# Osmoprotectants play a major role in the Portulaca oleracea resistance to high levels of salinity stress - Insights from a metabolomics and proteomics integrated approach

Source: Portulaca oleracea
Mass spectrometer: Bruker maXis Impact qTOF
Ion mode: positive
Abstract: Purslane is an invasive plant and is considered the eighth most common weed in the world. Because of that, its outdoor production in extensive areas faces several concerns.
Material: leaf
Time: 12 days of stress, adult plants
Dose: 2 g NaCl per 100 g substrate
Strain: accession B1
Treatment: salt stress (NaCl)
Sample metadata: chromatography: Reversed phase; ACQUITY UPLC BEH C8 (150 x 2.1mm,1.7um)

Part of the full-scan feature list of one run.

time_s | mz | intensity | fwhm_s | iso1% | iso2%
220 | 984.202 | 7.9e2 | 5 | - | -
220 | 406.327 | 7.8e2 | 18 | - | -
221 | 372.885 | 1.0e3 | 11 | - | -
221 | 468.388 | 9.8e2 | 13 | - | -
221 | 722.512 | 9.3e2 | 10 | - | -
221 | 331.922 | 8.0e2 | 3 | - | -
221 | 720.523 | 7.9e2 | 6 | - | -
221 | 779.553 | 9.3e2 | 7 | - | -
222 | 797.578 | 9.8e2 | 23 | - | -
222 | 875.557 | 9.4e2 | 5 | - | -
223 | 925.660 | 1.0e3 | 20 | - | -
223 | 433.331 | 7.8e2 | 4 | - | -
223 | 822.538 | 1.1e3 | 16 | - | -
224 | 874.553 | 1.1e3 | 10 | - | -
224 | 664.467 | 8.3e2 | 8 | - | -
225 | 495.831 | 9.1e2 | 2 | - | -
225 | 1222.988 | 8.2e2 | 5 | - | -
225 | 661.812 | 7.6e2 | 13 | - | -
225 | 681.827 | 7.4e2 | 3 | - | -
226 | 372.319 | 1.2e3 | 32 | - | -
226 | 681.158 | 7.4e2 | 5 | - | -
226 | 781.056 | 9.0e2 | 3 | - | -
226 | 297.242 | 7.6e2 | 4 | - | -
227 | 778.229 | 8.3e2 | 18 | - | -
227 | 654.332 | 7.2e2 | 6 | - | -
227 | 341.304 | 7.6e2 | 7 | - | -
228 | 983.700 | 1.1e3 | 20 | 49 | -
228 | 897.140 | 1.0e3 | 11 | - | -
228 | 997.488 | 7.6e2 | 7 | - | -
228 | 867.617 | 9.4e2 | 45 | 116 | -
228 | 747.570 | 9.1e2 | 10 | - | -
228 | 800.613 | 8.0e2 | 4 | - | -
228 | 739.203 | 7.3e2 | 7 | - | -
229 | 452.392 | 7.5e2 | 2 | - | -
229 | 913.994 | 7.4e2 | 3 | - | -
229 | 923.009 | 1.2e3 | 140 | - | -
229 | 354.284 | 1.2e3 | 17 | - | -
229 | 486.305 | 1.1e3 | 2 | - | -
229 | 353.266 | 1.0e3 | 13 | - | -
229 | 835.937 | 7.7e2 | 10 | - | -
230 | 308.193 | 8.3e2 | 4 | - | -
230 | 1013.223 | 7.3e2 | 3 | - | -
230 | 550.628 | 9.1e2 | 6 | - | -
230 | 723.016 | 8.5e2 | 3 | - | -
231 | 955.183 | 8.9e2 | 11 | 89 | -
231 | 951.506 | 8.3e2 | 4 | - | -
231 | 642.464 | 7.7e2 | 5 | - | -
232 | 855.953 | 1.1e3 | 9 | - | -
232 | 839.098 | 8.2e2 | 7 | - | -
232 | 1013.727 | 8.0e2 | 3 | - | -
233 | 777.893 | 1.0e3 | 4 | - | -
233 | 360.321 | 8.6e2 | 7 | - | -
233 | 954.681 | 8.4e2 | 10 | - | -
233 | 306.893 | 7.4e2 | 13 | - | -
233 | 506.853 | 7.5e2 | 4 | - | -
234 | 623.030 | 1.1e3 | 13 | - | -
234 | 300.895 | 1.0e3 | 13 | - | -
235 | 838.596 | 1.2e3 | 37 | - | -
235 | 526.430 | 9.0e2 | 12 | - | -
235 | 299.872 | 7.5e2 | 14 | - | -
235 | 681.492 | 9.8e2 | 4 | - | -
235 | 751.533 | 8.8e2 | 18 | - | -
236 | 874.552 | 9.6e2 | 3 | - | -
236 | 720.187 | 7.7e2 | 10 | - | -
236 | 810.078 | 7.6e2 | 10 | - | -
236 | 381.408 | 1.5e3 | 9 | - | -
236 | 345.132 | 9.8e2 | 8 | - | -
236 | 720.548 | 9.0e2 | 5 | - | -
237 | 1014.725 | 8.8e2 | 5 | - | -
237 | 642.801 | 7.4e2 | 8 | - | -
238 | 486.305 | 9.1e2 | 6 | - | -
238 | 874.966 | 8.4e2 | 7 | - | -
238 | 662.146 | 1.3e3 | 8 | - | -
238 | 998.758 | 1.0e3 | 4 | - | -
238 | 781.054 | 7.8e2 | 4 | 95 | -
239 | 353.265 | 1.2e3 | 4 | - | -
239 | 739.202 | 1.2e3 | 12 | - | -
239 | 461.362 | 1.0e3 | 26 | - | -
239 | 797.243 | 9.3e2 | 2 | - | -
239 | 897.140 | 8.3e2 | 4 | - | -
239 | 440.870 | 7.9e2 | 4 | - | -
239 | 506.849 | 7.7e2 | 8 | - | -
240 | 485.358 | 1.5e3 | 11 | - | -
240 | 700.841 | 9.4e2 | 19 | - | -
240 | 735.570 | 1.3e3 | 12 | - | -
240 | 436.277 | 1.1e3 | 10 | - | -
240 | 998.748 | 1.1e3 | 10 | - | -
241 | 773.586 | 1.4e3 | 14 | - | -
241 | 661.812 | 1.1e3 | 6 | - | -
241 | 810.589 | 8.3e2 | 9 | - | -
241 | 955.684 | 7.6e2 | 12 | - | -
241 | 805.571 | 7.6e2 | 6 | - | -
242 | 820.539 | 1.1e3 | 9 | - | -
243 | 615.496 | 9.5e2 | 8 | - | -
243 | 700.506 | 8.7e2 | 3 | - | -
243 | 816.925 | 8.2e2 | 14 | - | -
243 | 944.634 | 1.2e3 | 8 | - | -
243 | 954.679 | 1.1e3 | 6 | - | -
243 | 1521.968 | 1.1e3 | 55 | - | -
243 | 739.869 | 8.4e2 | 7 | - | -
243 | 373.934 | 7.8e2 | 23 | - | -
243 | 835.935 | 7.7e2 | 4 | - | -
244 | 720.542 | 1.0e3 | 8 | - | -
244 | 495.832 | 9.3e2 | 11 | - | -
244 | 526.429 | 9.0e2 | 14 | - | -
244 | 345.134 | 8.2e2 | 4 | - | -
244 | 308.193 | 8.9e2 | 10 | - | -
244 | 372.884 | 7.8e2 | 4 | - | -
244 | 433.331 | 7.7e2 | 4 | - | -
245 | 740.521 | 1.2e3 | 6 | - | -
245 | 778.566 | 8.6e2 | 8 | - | -
245 | 406.328 | 7.6e2 | 6 | - | -
245 | 638.482 | 1.4e3 | 8 | - | -
245 | 938.675 | 1.1e3 | 10 | - | -
246 | 397.270 | 8.0e2 | 7 | - | -
246 | 388.253 | 1.2e3 | 39 | - | -
246 | 662.148 | 1.1e3 | 9 | - | -
246 | 896.639 | 1.0e3 | 54 | - | -
246 | 983.701 | 9.1e2 | 18 | - | -
247 | 836.270 | 1.1e3 | 4 | - | -
247 | 360.322 | 7.8e2 | 5 | - | -
247 | 810.077 | 7.4e2 | 8 | - | -
247 | 359.315 | 9.6e2 | 12 | - | -
247 | 623.030 | 8.2e2 | 9 | - | -
248 | 925.661 | 9.8e2 | 8 | 109 | -
248 | 836.607 | 7.9e2 | 17 | - | -
248 | 345.136 | 1.1e3 | 5 | - | -
248 | 430.912 | 7.9e2 | 16 | - | -
249 | 719.853 | 9.2e2 | 7 | 145 | -
249 | 913.660 | 7.6e2 | 10 | - | -
249 | 368.425 | 7.2e2 | 5 | - | -
249 | 1100.286 | 8.5e2 | 4 | - | -
250 | 300.894 | 1.0e3 | 21 | - | -
250 | 509.847 | 9.8e2 | 13 | - | -
250 | 642.465 | 7.5e2 | 4 | - | -
250 | 850.552 | 1.4e3 | 9 | 84 | -
250 | 339.345 | 1.1e3 | 84 | - | -
250 | 894.315 | 9.1e2 | 12 | - | -
250 | 753.547 | 8.1e2 | 7 | - | -
250 | 799.544 | 7.3e2 | 4 | - | -
251 | 353.266 | 1.2e3 | 16 | - | -
251 | 681.158 | 9.9e2 | 7 | - | -
251 | 471.868 | 9.6e2 | 9 | - | -
251 | 295.299 | 9.2e2 | 21 | - | -
251 | 471.440 | 8.2e2 | 7 | - | -
251 | 739.868 | 7.2e2 | 4 | - | -
251 | 493.421 | 9.2e2 | 11 | - | -
251 | 1041.743 | 7.3e2 | 5 | - | -
252 | 798.539 | 1.4e3 | 11 | - | -
252 | 489.806 | 1.2e3 | 16 | - | -
252 | 295.921 | 1.0e3 | 8 | - | -
252 | 781.057 | 9.4e2 | 18 | - | -
252 | 453.784 | 8.2e2 | 8 | - | -
252 | 1071.264 | 7.8e2 | 10 | 98 | -
252 | 300.201 | 7.5e2 | 5 | - | -
253 | 874.630 | 1.1e3 | 4 | - | -
253 | 424.895 | 1.0e3 | 72 | - | -
253 | 1012.721 | 9.4e2 | 16 | 112 | -
253 | 838.598 | 8.6e2 | 7 | - | -
253 | 299.259 | 7.7e2 | 4 | - | -
253 | 299.873 | 1.0e3 | 5 | - | -
253 | 926.665 | 7.8e2 | 5 | - | -
254 | 693.492 | 1.1e3 | 2 | - | -
254 | 919.544 | 9.9e2 | 15 | - | -
254 | 797.912 | 1.1e3 | 14 | - | -
254 | 971.656 | 7.2e2 | 2 | - | -
255 | 965.694 | 7.8e2 | 8 | - | -
256 | 751.535 | 1.3e3 | 4 | 56 | -
256 | 642.799 | 9.6e2 | 8 | - | -
256 | 954.684 | 9.1e2 | 11 | - | -
256 | 324.152 | 9.0e2 | 15 | - | -
256 | 372.317 | 8.6e2 | 2 | - | -
257 | 354.284 | 1.1e3 | 24 | - | -
257 | 739.535 | 1.1e3 | 53 | - | -
257 | 835.939 | 9.9e2 | 13 | - | -
257 | 468.389 | 7.7e2 | 9 | - | -
258 | 964.692 | 1.4e3 | 9 | - | -
258 | 874.966 | 8.4e2 | 3 | - | -
258 | 327.078 | 7.2e2 | 3 | - | -
259 | 489.806 | 1.2e3 | 14 | - | -
259 | 774.606 | 1.2e3 | 10 | 71 | -
259 | 495.830 | 1.0e3 | 37 | - | -
259 | 604.833 | 8.5e2 | 21 | - | -
259 | 407.333 | 7.7e2 | 6 | - | -
260 | 746.560 | 1.1e3 | 7 | - | -
260 | 795.536 | 1.1e3 | 8 | - | -
260 | 1129.305 | 9.4e2 | 8 | - | -
260 | 299.873 | 8.2e2 | 5 | - | -
260 | 549.404 | 7.9e2 | 12 | - | -
260 | 424.362 | 8.2e2 | 3 | - | -
260 | 797.245 | 7.8e2 | 5 | - | -
261 | 345.133 | 9.5e2 | 2 | - | -
261 | 297.241 | 7.8e2 | 7 | - | -
261 | 1071.266 | 7.4e2 | 2 | - | -
261 | 875.301 | 9.1e2 | 24 | - | -
262 | 331.922 | 9.8e2 | 35 | - | -
262 | 798.596 | 8.6e2 | 3 | - | -
262 | 700.505 | 1.4e3 | 25 | - | -
262 | 836.271 | 9.8e2 | 13 | - | -
263 | 925.659 | 1.2e3 | 19 | 77 | -
